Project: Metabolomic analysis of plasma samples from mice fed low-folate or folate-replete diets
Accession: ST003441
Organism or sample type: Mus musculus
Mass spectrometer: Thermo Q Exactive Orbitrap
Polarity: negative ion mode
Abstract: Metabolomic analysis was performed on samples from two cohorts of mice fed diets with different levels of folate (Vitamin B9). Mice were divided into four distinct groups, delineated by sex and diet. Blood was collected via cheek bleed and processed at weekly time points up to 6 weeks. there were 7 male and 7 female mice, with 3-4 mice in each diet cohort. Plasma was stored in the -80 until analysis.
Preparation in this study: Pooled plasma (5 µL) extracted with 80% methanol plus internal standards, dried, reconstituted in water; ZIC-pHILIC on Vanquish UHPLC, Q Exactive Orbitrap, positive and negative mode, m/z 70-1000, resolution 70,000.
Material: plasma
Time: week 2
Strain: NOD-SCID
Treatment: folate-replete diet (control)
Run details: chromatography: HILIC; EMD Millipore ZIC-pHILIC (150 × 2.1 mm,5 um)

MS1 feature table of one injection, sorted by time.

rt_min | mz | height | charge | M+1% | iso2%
0.13 | 125.900 | 6.2e4 | - | - | -
0.31 | 125.900 | 7.4e4 | - | - | -
0.61 | 196.904 | 3.4e4 | - | - | -
0.63 | 169.834 | 8.5e4 | - | - | -
0.69 | 117.929 | 4.2e4 | - | - | -
1.02 | 167.837 | 7.1e4 | - | - | -
1.02 | 81.046 | 3.9e4 | - | - | -
1.12 | 343.064 | 4.6e4 | - | - | -
1.14 | 203.869 | 3.9e4 | - | - | -
1.16 | 467.142 | 3.6e4 | - | - | -
1.28 | 194.869 | 1.5e5 | - | - | -
1.28 | 396.866 | 1.1e5 | - | - | -
1.30 | 474.844 | 7.1e4 | - | - | -
1.30 | 411.091 | 7.0e4 | - | - | -
1.32 | 105.936 | 2.0e5 | - | - | -
1.36 | 196.867 | 1.4e5 | - | - | -
1.36 | 216.831 | 4.3e4 | - | - | -
1.38 | 212.835 | 1.1e5 | - | - | -
1.44 | 214.833 | 1.1e5 | - | - | -
1.48 | 367.013 | 2.7e5 | 2 | 32 | -
1.48 | 365.017 | 1.7e5 | - | - | -
1.50 | 366.015 | 3.2e5 | 2 | 28 | -
1.50 | 462.257 | 2.2e5 | 2 | 59 | -
1.50 | 368.012 | 1.1e5 | - | - | -
1.52 | 298.083 | 2.7e5 | - | - | -
1.52 | 669.076 | 2.2e5 | 1 | 26 | 63
1.52 | 461.250 | 1.5e5 | 2 | 56 | -
1.52 | 901.370 | 1.4e5 | 1 | 67 | -
1.52 | 882.528 | 1.2e5 | - | - | -
1.52 | 479.321 | 9.3e4 | - | - | -
1.52 | 925.526 | 5.9e4 | - | - | -
1.52 | 98.508 | 5.3e4 | - | - | -
1.54 | 534.303 | 4.3e5 | 1 | 35 | -
1.54 | 561.491 | 4.2e5 | 1 | 38 | -
1.54 | 473.284 | 3.6e5 | 1 | 38 | -
1.54 | 909.556 | 3.1e5 | - | - | -
1.54 | 590.448 | 2.4e5 | - | - | -
1.54 | 456.275 | 2.4e5 | - | - | -
1.54 | 574.454 | 2.3e5 | - | - | -
1.54 | 618.481 | 2.2e5 | 1 | 42 | -
1.54 | 771.524 | 2.1e5 | - | - | -
1.54 | 769.508 | 2.0e5 | 1 | 51 | -
1.54 | 529.217 | 1.9e5 | - | - | -
1.54 | 91.065 | 1.3e5 | - | - | -
1.54 | 531.213 | 1.2e5 | - | - | -
1.54 | 280.743 | 1.2e5 | - | - | -
1.54 | 506.272 | 1.2e5 | - | - | -
1.54 | 72.703 | 1.1e5 | - | - | -
1.54 | 501.766 | 1.0e5 | - | - | -
1.54 | 489.278 | 9.5e4 | - | - | -
1.54 | 667.079 | 9.3e4 | - | - | -
1.54 | 673.072 | 8.9e4 | - | - | -
1.54 | 602.448 | 8.6e4 | - | - | -
1.54 | 93.731 | 8.1e4 | - | - | -
1.54 | 499.750 | 7.9e4 | - | - | -
1.54 | 863.566 | 7.9e4 | - | - | -
1.54 | 912.574 | 6.9e4 | - | - | -
1.54 | 473.250 | 6.3e4 | - | - | -
1.54 | 474.258 | 5.1e4 | - | - | -
1.56 | 279.735 | 4.2e5 | - | - | -
1.56 | 434.310 | 3.9e5 | - | - | -
1.56 | 833.523 | 3.5e5 | - | - | -
1.56 | 264.210 | 3.4e5 | - | - | -
1.56 | 533.458 | 3.1e5 | - | - | -
1.56 | 529.427 | 2.7e5 | 1 | 48 | -
1.56 | 266.226 | 2.4e5 | 2 | 31 | -
1.56 | 573.455 | 2.4e5 | - | - | -
1.56 | 134.865 | 2.4e5 | - | - | -
1.56 | 627.503 | 1.5e5 | - | - | -
1.56 | 276.210 | 1.4e5 | - | - | -
1.56 | 326.271 | 1.4e5 | - | - | -
1.56 | 96.399 | 1.2e5 | - | - | -
1.56 | 298.276 | 1.2e5 | - | - | -
1.56 | 765.533 | 1.2e5 | - | - | -
1.56 | 507.370 | 1.1e5 | - | - | -
1.56 | 136.863 | 1.0e5 | - | - | -
1.56 | 933.539 | 8.9e4 | - | - | -
1.56 | 555.173 | 8.3e4 | - | - | -
1.56 | 105.043 | 7.6e4 | - | - | -
1.56 | 505.427 | 7.5e4 | - | - | -
1.56 | 162.983 | 7.1e4 | - | - | -
1.56 | 670.300 | 7.1e4 | - | - | -
1.56 | 112.986 | 6.8e4 | - | - | -
1.58 | 328.287 | 4.4e5 | 1 | 24 | -
1.58 | 893.580 | 4.2e5 | - | - | -
1.58 | 277.720 | 4.1e5 | - | - | -
1.58 | 288.239 | 3.0e5 | 2 | 49 | -
1.58 | 577.486 | 2.5e5 | - | - | -
1.58 | 616.466 | 2.4e5 | - | - | -
1.58 | 653.304 | 2.3e5 | - | - | -
1.58 | 604.464 | 1.4e5 | - | - | -
1.58 | 284.296 | 1.3e5 | - | - | -
1.58 | 367.359 | 1.2e5 | - | - | -
1.58 | 553.427 | 1.2e5 | - | - | -
1.58 | 487.751 | 1.0e5 | - | - | -
1.58 | 929.364 | 9.0e4 | - | - | -
1.58 | 610.418 | 8.4e4 | - | - | -
1.58 | 532.446 | 7.3e4 | - | - | -
1.58 | 463.289 | 6.0e4 | - | - | -
1.60 | 773.539 | 4.4e5 | - | - | -
1.60 | 98.398 | 4.4e5 | - | - | -
1.60 | 746.514 | 3.0e5 | - | - | -
1.60 | 890.559 | 2.8e5 | - | - | -
1.60 | 817.548 | 2.5e5 | - | - | -
1.60 | 98.509 | 2.1e5 | - | - | -
1.60 | 365.344 | 1.8e5 | - | - | -
1.60 | 127.898 | 1.5e5 | - | - | -
1.60 | 90.952 | 1.3e5 | - | - | -
1.60 | 668.284 | 1.3e5 | - | - | -
1.60 | 775.551 | 1.2e5 | - | - | -
1.60 | 265.719 | 9.2e4 | - | - | -
1.62 | 747.520 | 2.5e5 | - | - | -
1.62 | 96.287 | 2.4e5 | - | - | -
1.62 | 719.469 | 1.6e5 | - | - | -
1.62 | 835.534 | 1.5e5 | - | - | -
1.62 | 576.474 | 1.3e5 | - | - | -
1.62 | 96.286 | 9.7e4 | - | - | -
1.64 | 287.231 | 4.3e5 | - | - | -
1.64 | 698.490 | 4.2e5 | - | - | -
1.64 | 738.511 | 4.2e5 | 1 | 38 | -
1.64 | 671.468 | 3.8e5 | - | - | -
1.64 | 297.281 | 3.8e5 | - | - | -
1.64 | 93.621 | 3.0e5 | - | - | -
1.64 | 695.470 | 1.5e5 | - | - | -
1.66 | 699.499 | 4.1e5 | - | - | -
1.66 | 286.223 | 3.9e5 | - | - | -
1.66 | 337.312 | 3.4e5 | - | - | -
1.66 | 91.065 | 3.0e5 | - | - | -
1.66 | 780.559 | 2.7e5 | - | - | -
1.66 | 397.227 | 2.1e5 | - | - | -
1.66 | 93.732 | 1.7e5 | - | - | -
1.66 | 93.845 | 1.6e5 | - | - | -
1.68 | 222.163 | 4.6e5 | - | - | -
1.68 | 70.314 | 4.5e5 | - | - | -
1.68 | 764.528 | 4.5e5 | - | - | -
1.68 | 473.364 | 4.2e5 | - | - | -
1.68 | 235.171 | 4.2e5 | - | - | -
1.68 | 834.528 | 3.6e5 | - | - | -
1.68 | 571.167 | 3.4e5 | - | - | -
1.68 | 263.202 | 3.1e5 | - | - | -
1.68 | 774.545 | 2.9e5 | - | - | -
1.68 | 750.550 | 2.8e5 | - | - | -
1.68 | 353.201 | 2.8e5 | - | - | -
1.68 | 503.411 | 2.7e5 | - | - | -
1.68 | 757.563 | 2.6e5 | - | - | -
1.68 | 475.380 | 2.5e5 | - | - | -
1.68 | 94.068 | 2.5e5 | - | - | -
1.68 | 499.380 | 2.3e5 | - | - | -
1.68 | 91.178 | 2.1e5 | - | - | -
1.70 | 762.514 | 4.6e5 | 1 | 74 | -
1.70 | 270.253 | 4.6e5 | - | - | -
1.70 | 832.576 | 3.0e5 | - | - | -
1.70 | 794.560 | 2.4e5 | - | - | -
1.70 | 726.516 | 2.2e5 | - | - | -
1.70 | 509.289 | 2.1e5 | - | - | -
1.70 | 421.333 | 2.1e5 | - | - | -
1.70 | 223.673 | 1.9e5 | - | - | -
1.70 | 96.735 | 1.7e5 | - | - | -
1.70 | 477.396 | 1.6e5 | - | - | -
1.71 | 236.179 | 4.5e5 | - | - | -
1.71 | 766.545 | 4.3e5 | 1 | 65 | -
1.71 | 312.172 | 4.2e5 | - | - | -
1.71 | 125.900 | 3.7e5 | - | - | -
1.71 | 743.546 | 3.5e5 | - | - | -
1.71 | 742.542 | 3.5e5 | - | - | -
1.71 | 889.576 | 2.8e5 | - | - | -
1.71 | 519.406 | 2.5e5 | - | - | -
1.71 | 217.171 | 2.5e5 | - | - | -
1.71 | 748.529 | 2.4e5 | - | - | -
1.71 | 98.509 | 2.3e5 | - | - | -
1.71 | 911.567 | 1.7e5 | - | - | -
1.71 | 94.180 | 1.5e5 | - | - | -
1.71 | 98.396 | 1.3e5 | - | - | -
1.73 | 447.135 | 4.7e5 | - | - | -
1.73 | 449.365 | 4.2e5 | - | - | -
1.73 | 756.560 | 3.9e5 | - | - | -
1.73 | 417.302 | 3.8e5 | - | - | -
1.73 | 231.168 | 3.5e5 | - | - | -
1.73 | 116.935 | 3.4e5 | - | - | -
1.73 | 281.121 | 3.2e5 | - | - | -
1.73 | 390.240 | 2.3e5 | - | - | -
1.75 | 419.318 | 4.6e5 | - | - | -
1.75 | 293.213 | 4.4e5 | - | - | -
1.75 | 388.156 | 4.0e5 | - | - | -
1.75 | 367.286 | 3.6e5 | - | - | -
1.75 | 196.985 | 3.5e5 | - | - | -
1.75 | 321.244 | 3.1e5 | - | - | -
1.75 | 792.545 | 3.0e5 | - | - | -
1.75 | 283.243 | 2.7e5 | - | - | -
1.75 | 230.160 | 2.7e5 | - | - | -
1.75 | 482.240 | 2.5e5 | - | - | -
1.75 | 71.013 | 2.2e5 | - | - | -
1.75 | 129.056 | 1.6e5 | - | - | -
1.77 | 205.160 | 3.4e5 | - | - | -
1.77 | 251.096 | 3.2e5 | - | - | -
1.77 | 247.171 | 2.4e5 | - | - | -
1.79 | 211.171 | 3.4e5 | - | - | -
1.79 | 319.229 | 2.9e5 | - | - | -
1.79 | 210.163 | 2.8e5 | - | - | -
1.79 | 490.295 | 2.7e5 | - | - | -
